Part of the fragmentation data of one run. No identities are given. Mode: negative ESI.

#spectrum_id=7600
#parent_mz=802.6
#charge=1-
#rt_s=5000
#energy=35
ProductMz	rel_int (%)
279.2	2
305.0	7
498.1	3
530.9	3
547.5	3
576.8	11
677.7	5
731.0	4
739.6	8
742.5	25
743.6	100
755.4	9
757.8	10
761.2	3
767.4	3
783.2	4
785.2	14

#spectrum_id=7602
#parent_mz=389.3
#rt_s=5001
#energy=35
ProductMz	rel_int (%)
191.1	3
313.1	2
329.4	2
343.3	12
353.4	4
355.2	3
371.3	100
372.4	17
373.4	15
374.5	2

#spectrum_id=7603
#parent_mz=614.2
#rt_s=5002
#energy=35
ProductMz	rel_int (%)
201.0	9
286.1	14
311.2	5
392.6	11
393.3	7
447.4	13
454.4	16
461.2	4
477.5	2
487.6	6
516.4	10
518.2	4
528.3	5
539.3	38
551.7	11
561.4	4
567.3	33
568.8	3
569.6	9
570.6	15
573.2	27
575.1	3
576.2	27
584.1	6
594.1	5
595.7	100
596.3	7
599.1	10

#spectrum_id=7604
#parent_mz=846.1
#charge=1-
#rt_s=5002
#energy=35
ProductMz	rel_int (%)
269.1	12
282.0	15
412.3	19
413.0	21
509.4	14
515.4	25
631.5	14
687.9	28
718.5	18
726.8	8
737.0	19
749.9	17
782.0	100
787.8	28
801.9	80
802.9	37
808.0	32
827.5	37
831.0	10

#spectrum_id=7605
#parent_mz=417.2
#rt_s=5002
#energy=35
ProductMz	rel_int (%)
151.3	8
242.3	9
243.6	11
257.3	6
259.3	7
265.0	12
271.5	4
275.4	22
277.4	18
290.1	6
318.5	15
320.9	8
322.0	4
325.3	8
330.2	8
331.3	18
335.4	40
341.1	20
343.2	11
345.3	22
348.7	15
353.2	24
357.2	7
371.0	65
373.3	52
373.9	8
376.0	15
381.1	35
384.4	6
385.3	9
386.6	7
389.1	15
399.2	100
400.5	72
401.4	5
405.2	25

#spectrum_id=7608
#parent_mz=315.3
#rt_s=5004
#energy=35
ProductMz	rel_int (%)
127.1	3
155.1	2
171.0	7
247.0	2
253.3	11
255.4	5
268.9	2
271.2	3
279.3	11
280.6	3
295.3	6
297.3	100
298.4	3

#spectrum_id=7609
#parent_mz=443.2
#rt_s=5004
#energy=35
ProductMz	rel_int (%)
183.1	4
184.9	7
201.1	9
229.2	3
237.2	5
245.4	7
249.5	6
251.4	4
253.2	5
255.2	4
291.0	9
292.1	4
292.8	8
297.2	4
313.6	6
335.2	23
337.3	17
349.3	31
353.3	52
355.2	13
362.2	5
365.7	6
367.1	3
383.2	3
387.4	100
388.3	4
389.4	5
397.1	35
399.5	36
400.6	13
401.8	20
403.1	4
407.3	45
423.7	4
425.1	55
426.7	4

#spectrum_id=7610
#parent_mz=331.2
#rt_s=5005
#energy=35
ProductMz	rel_int (%)
268.3	5
285.0	4
313.3	100
315.2	4

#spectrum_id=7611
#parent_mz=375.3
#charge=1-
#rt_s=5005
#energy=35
ProductMz	rel_int (%)
173.2	2
253.3	4
265.2	3
275.9	2
283.4	8
290.8	3
313.3	3
316.2	4
317.5	2
330.2	7
331.4	4
333.5	6
339.3	8
341.3	14
343.4	20
346.2	7
354.9	12
356.3	8
357.4	100
358.4	3
359.4	9

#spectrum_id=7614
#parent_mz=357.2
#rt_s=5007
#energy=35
ProductMz	rel_int (%)
173.1	2
215.2	4
229.2	2
241.4	2
243.2	3
255.3	3
257.1	4
263.3	2
269.4	2
271.2	5
285.3	6
297.3	4
299.3	4
313.4	4
321.2	2
323.3	13
339.4	100
341.4	11

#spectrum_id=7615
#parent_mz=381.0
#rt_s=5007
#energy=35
ProductMz	rel_int (%)
119.0	9
160.8	7
169.0	37
185.0	6
194.1	4
232.1	7
235.0	8
253.3	7
265.0	7
266.5	6
268.2	6
271.1	25
279.9	7
287.2	8
293.1	7
295.2	7
313.2	42
319.4	20
321.0	15
322.8	4
332.4	9
333.5	7
334.1	9
335.1	41
337.2	7
341.1	19
343.1	6
344.5	5
345.4	27
346.6	7
347.3	5
353.8	8
361.2	7
362.3	19
363.2	100
365.6	14

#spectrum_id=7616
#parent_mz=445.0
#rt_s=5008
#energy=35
ProductMz	rel_int (%)
381.1	100
427.1	5

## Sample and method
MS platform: LTQ-FT (Thermo Fisher Scientific)
Sample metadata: blank or medium control
Title: LC-MS analysis of parsley
